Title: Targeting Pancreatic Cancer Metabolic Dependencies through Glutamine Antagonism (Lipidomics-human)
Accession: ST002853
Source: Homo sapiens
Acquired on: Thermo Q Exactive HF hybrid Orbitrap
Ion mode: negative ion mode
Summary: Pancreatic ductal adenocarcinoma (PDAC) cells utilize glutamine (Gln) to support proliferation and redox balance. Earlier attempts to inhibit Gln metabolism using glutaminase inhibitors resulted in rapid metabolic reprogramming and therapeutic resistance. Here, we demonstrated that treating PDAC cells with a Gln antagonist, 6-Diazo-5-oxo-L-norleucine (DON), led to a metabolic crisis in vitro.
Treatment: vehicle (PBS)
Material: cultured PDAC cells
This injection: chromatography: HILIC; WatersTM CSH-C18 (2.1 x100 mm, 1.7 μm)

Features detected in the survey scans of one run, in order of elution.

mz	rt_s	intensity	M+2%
326.186	5	3.1e4	-
89.008	6	4.9e4	-
112.962	6	2.7e4	-
310.877	7	9.3e4	-
84.989	7	8.9e4	-
334.895	7	8.6e4	-
248.972	7	8.5e4	-
121.532	7	7.9e4	-
268.923	7	7.9e4	-
227.201	7	7.9e4	-
262.907	7	7.8e4	-
485.947	7	7.4e4	-
77.729	7	6.5e4	-
178.933	7	6.5e4	-
297.242	7	6.2e4	-
123.900	7	6.2e4	-
77.763	7	6.1e4	-
121.444	7	6.0e4	-
190.953	7	6.0e4	-
294.904	7	6.0e4	-
120.971	7	5.8e4	-
77.763	7	5.8e4	-
77.775	7	5.6e4	-
77.718	7	5.4e4	-
85.998	7	4.9e4	-
161.044	7	4.6e4	-
137.104	7	4.6e4	-
77.774	7	4.3e4	-
99.007	7	4.3e4	-
142.050	7	4.2e4	-
121.421	7	4.1e4	-
328.878	7	4.0e4	-
100.039	7	4.0e4	-
77.730	7	4.0e4	-
201.112	7	3.8e4	-
110.024	7	3.8e4	-
279.232	7	3.7e4	-
165.978	7	3.7e4	-
206.046	7	3.6e4	-
135.029	7	3.3e4	-
485.775	7	3.2e4	-
166.017	7	3.2e4	-
104.034	7	3.0e4	-
145.049	7	3.0e4	-
175.096	7	2.9e4	-
154.086	7	2.8e4	-
121.504	7	2.8e4	-
277.144	7	2.7e4	-
77.772	7	2.5e4	-
166.954	7	2.3e4	-
77.767	7	2.3e4	-
100.040	7	2.2e4	-
77.768	7	2.2e4	-
121.506	7	2.2e4	-
271.227	7	2.1e4	-
144.065	7	2.1e4	-
148.042	7	2.1e4	-
77.707	7	2.1e4	-
127.050	7	2.1e4	-
77.761	7	2.1e4	-
77.743	7	2.1e4	-
121.486	7	2.0e4	-
77.758	7	1.8e4	-
77.765	7	1.8e4	-
242.175	7	1.8e4	-
111.019	9	8.5e4	-
199.075	9	7.0e4	-
205.158	9	4.5e4	-
158.125	9	4.2e4	-
239.059	9	4.1e4	-
96.008	9	3.8e4	-
121.466	9	2.9e4	-
89.039	9	2.7e4	-
185.153	9	2.0e4	-
165.979	9	1.9e4	-
164.071	10	8.9e4	-
74.024	10	7.7e4	-
94.028	10	5.6e4	-
137.103	10	5.4e4	-
199.076	10	3.8e4	-
122.023	10	3.6e4	-
223.027	10	2.9e4	-
151.038	10	2.8e4	-
247.169	10	2.6e4	-
72.008	10	2.6e4	-
121.487	10	2.5e4	-
174.098	10	2.2e4	-
92.046	10	2.0e4	-
147.018	10	1.8e4	-
264.159	10	1.8e4	-
120.068	10	1.8e4	-
71.013	12	3.1e4	-
147.019	12	2.2e4	-
112.072	14	8.1e4	-
92.020	14	8.0e4	-
112.029	14	5.3e4	-
91.036	14	5.3e4	-
106.059	14	4.7e4	-
111.019	14	3.4e4	-
191.107	14	3.3e4	-
118.917	15	6.1e4	-
116.904	15	5.8e4	-
91.005	15	4.6e4	-
106.020	15	3.9e4	-
209.118	15	3.3e4	-
261.185	15	2.1e4	-
82.029	17	7.6e4	-
134.035	17	5.7e4	-
169.097	17	5.7e4	-
112.072	18	7.1e4	-
91.037	18	5.0e4	-
91.005	18	4.7e4	-
147.066	18	4.3e4	-
113.054	18	3.3e4	-
77.740	18	3.3e4	-
133.059	20	2.0e4	-
190.073	20	2.0e4	-
83.038	20	1.8e4	-
177.077	21	4.2e4	-
162.066	21	4.0e4	-
202.073	21	2.9e4	-
119.060	21	1.9e4	-
77.775	22	1.8e4	-
108.019	24	7.2e4	-
175.061	24	6.0e4	-
149.046	24	5.8e4	-
121.510	24	2.7e4	-
109.019	24	2.5e4	-
198.078	25	7.4e4	-
161.083	25	4.5e4	-
162.077	25	4.0e4	-
214.073	25	3.4e4	-
133.040	25	2.3e4	-
176.082	25	2.1e4	-
77.740	26	2.3e4	-
121.028	28	6.8e4	-
114.935	28	3.2e4	-
185.082	29	4.8e4	-
77.764	29	4.0e4	-
194.906	29	3.6e4	-
93.018	29	2.9e4	-
77.730	29	2.4e4	-
121.531	29	2.2e4	-
191.107	29	1.9e4	-
144.056	30	7.2e4	-
177.077	30	6.8e4	-
107.055	30	6.7e4	-
173.082	30	6.2e4	-
107.024	30	5.8e4	-
212.093	30	3.5e4	-
165.078	30	3.4e4	-
133.039	30	2.9e4	-
93.008	30	2.9e4	-
112.071	30	2.7e4	-
174.067	30	2.6e4	-
146.034	30	2.5e4	-
135.056	30	2.3e4	-
110.042	30	2.2e4	-
188.094	30	2.0e4	-
107.015	32	7.9e4	-
160.051	32	3.5e4	-
169.050	32	1.8e4	-
108.039	33	4.8e4	-
114.055	33	4.2e4	-
143.107	33	3.5e4	-
184.063	33	3.4e4	-
121.510	34	5.2e4	-
105.935	34	3.6e4	-
135.970	34	2.5e4	-
151.061	34	2.3e4	-
107.933	34	1.8e4	-
162.066	36	9.7e4	-
198.078	36	8.2e4	-
190.072	36	7.7e4	-
172.061	36	7.0e4	-
216.088	36	6.7e4	-
173.083	36	6.3e4	-
146.071	36	6.3e4	-
225.088	36	5.8e4	-
174.078	36	5.4e4	-
183.066	36	5.2e4	-
121.466	36	5.2e4	-
135.066	36	4.6e4	-
135.055	36	4.6e4	-
184.062	36	4.5e4	-
77.740	36	4.4e4	-
161.046	36	4.3e4	-
191.093	36	4.1e4	-
237.088	36	3.9e4	-
160.050	36	3.8e4	-
173.047	36	3.7e4	-
204.088	36	3.6e4	-
158.047	36	3.5e4	-
230.104	36	3.4e4	-
161.082	36	3.2e4	-
111.055	36	3.2e4	-
156.055	36	3.2e4	-
117.020	36	3.1e4	-
77.729	36	2.9e4	-
239.104	36	2.9e4	-
188.057	36	2.8e4	-
158.071	36	2.8e4	-
134.072	36	2.8e4	-
119.024	36	2.8e4	-
121.444	36	2.7e4	-
148.061	36	2.5e4	-
242.104	36	2.5e4	-
224.093	36	2.4e4	-
108.032	36	2.3e4	-
117.045	36	2.3e4	-
120.019	36	2.2e4	-
229.083	36	2.2e4	-
167.057	36	2.2e4	-
255.099	36	2.1e4	-
146.054	36	2.1e4	-
135.031	36	2.0e4	-
191.056	36	1.9e4	-
122.071	36	1.9e4	-
113.054	36	1.8e4	-
193.072	36	1.8e4	-
138.066	37	5.2e4	-
77.742	37	3.3e4	-
77.730	37	2.2e4	-
121.489	37	1.9e4	-
121.511	38	4.3e4	-
94.996	38	3.3e4	-
204.912	38	2.3e4	-
121.468	38	2.3e4	-
107.015	40	9.3e4	-
116.024	40	5.1e4	-
135.067	40	4.2e4	-
77.764	40	3.7e4	-
148.062	40	2.5e4	-
77.730	40	2.4e4	-
201.078	40	2.3e4	-
196.063	40	2.1e4	-
187.074	40	2.0e4	-
218.104	40	2.0e4	-
170.995	40	2.0e4	-
232.924	40	1.9e4	-
142.040	40	1.8e4	-
177.077	41	7.5e4	-
172.062	41	5.8e4	-
121.466	41	5.1e4	-
77.741	41	4.0e4	-
121.488	41	2.8e4	-
160.062	41	2.5e4	-
121.532	41	2.4e4	-
98.034	41	2.2e4	-
112.072	41	2.1e4	-
241.085	41	2.0e4	-
68.013	42	8.6e4	-
107.055	42	6.8e4	-
107.024	42	4.8e4	-
109.060	42	2.0e4	-
132.083	42	1.9e4	-
146.072	45	4.5e4	-
94.963	46	3.4e4	-
294.902	46	2.6e4	-
134.047	46	2.6e4	-
112.029	46	2.2e4	-
114.935	49	6.0e4	-
105.935	50	5.1e4	-
77.742	52	2.7e4	-
170.997	52	2.4e4	-
177.078	55	6.7e4	-
190.073	55	6.6e4	-
77.763	55	3.8e4	-
173.046	55	3.2e4	-
165.077	55	2.7e4	-
284.268	55	2.6e4	-
174.066	55	2.4e4	-
108.032	55	2.3e4	-
94.040	55	2.2e4	-
226.109	55	2.2e4	-
167.057	55	2.2e4	-
200.057	55	1.9e4	-
189.088	55	1.9e4	-
169.097	56	5.5e4	-
188.938	56	5.0e4	-
156.942	56	5.0e4	-
121.509	56	4.4e4	-
77.741	56	2.7e4	-
121.488	56	2.6e4	-
258.920	56	2.6e4	-
107.933	56	2.6e4	-
93.018	56	2.5e4	-
198.953	56	2.3e4	-
194.906	56	2.3e4	-
173.956	56	1.9e4	-
114.055	61	2.3e4	-
157.122	63	8.0e4	-
107.055	63	6.3e4	-
112.984	63	3.2e4	-
121.462	64	2.1e4	-
165.078	65	3.0e4	-
77.763	65	2.8e4	-
164.081	65	2.3e4	-
257.114	65	1.9e4	-
485.941	65	1.9e4	-
201.078	65	1.8e4	-
107.015	67	7.7e4	-
116.024	67	4.9e4	-
121.508	67	3.7e4	-
173.045	67	2.9e4	-
134.071	67	2.7e4	-
203.092	67	2.7e4	-
121.028	67	2.5e4	-
146.035	67	2.4e4	-
223.073	67	2.2e4	-
108.032	67	1.9e4	-
132.028	67	1.8e4	-
237.090	67	1.8e4	-
176.082	67	1.8e4	-
77.739	68	2.0e4	-
114.935	69	6.7e4	-
121.465	71	3.7e4	-
121.510	71	3.3e4	-
77.740	71	2.8e4	-
149.045	72	4.7e4	-
77.774	72	1.8e4	-
82.029	73	7.9e4	-
177.077	73	6.8e4	-
138.066	73	5.7e4	-
117.019	73	3.7e4	-
191.092	73	3.5e4	-
174.078	73	3.1e4	-
97.039	73	2.9e4	-
199.073	73	2.9e4	-
188.093	73	2.6e4	-
134.072	73	2.6e4	-
227.104	73	2.4e4	-
188.057	73	2.3e4	-
160.061	73	2.3e4	-
135.056	73	2.2e4	-
83.037	73	2.0e4	-
111.019	73	1.8e4	-
212.094	73	1.8e4	-
162.067	75	6.9e4	-
172.062	75	6.4e4	-
149.046	75	5.7e4	-
210.077	75	5.4e4	-
202.072	75	4.7e4	-
173.083	75	4.5e4	-
228.088	75	3.7e4	-
243.099	75	3.5e4	-
84.019	75	3.1e4	-
77.774	75	2.3e4	-
132.083	75	2.3e4	-
111.055	75	2.1e4	-
121.532	75	1.8e4	-
213.088	76	8.9e4	-
158.046	76	4.8e4	-
121.466	76	4.4e4	-
184.062	76	4.1e4	-
187.062	76	4.0e4	-
211.073	76	3.9e4	-
162.078	76	3.5e4	-
160.051	76	3.5e4	-
183.067	76	3.3e4	-
252.099	76	3.3e4	-
77.741	76	3.2e4	-
196.062	76	3.1e4	-
174.077	76	3.1e4	-
77.764	76	2.8e4	-
156.056	76	2.6e4	-
143.035	76	2.5e4	-
206.047	76	2.2e4	-
229.085	76	2.0e4	-
142.039	76	2.0e4	-
170.047	76	1.9e4	-
93.018	76	1.9e4	-
174.067	76	1.9e4	-
172.062	77	8.7e4	-
138.067	77	3.4e4	-
112.984	77	3.3e4	-
151.062	77	2.0e4	-
211.074	77	1.9e4	-
200.057	77	1.8e4	-
144.055	79	9.8e4	-
189.077	79	8.8e4	-
177.077	79	7.2e4	-
200.093	79	5.6e4	-
89.013	79	5.6e4	-
202.073	79	5.5e4	-
183.066	79	4.7e4	-
119.060	79	4.2e4	-
214.072	79	4.1e4	-
121.508	79	3.4e4	-
196.061	79	3.2e4	-
169.052	79	2.9e4	-
119.024	79	2.7e4	-
155.036	79	2.6e4	-
201.088	79	2.5e4	-
188.057	79	2.4e4	-
121.487	79	2.3e4	-
128.035	79	2.1e4	-
188.094	79	2.1e4	-
199.061	79	2.0e4	-
143.036	79	2.0e4	-
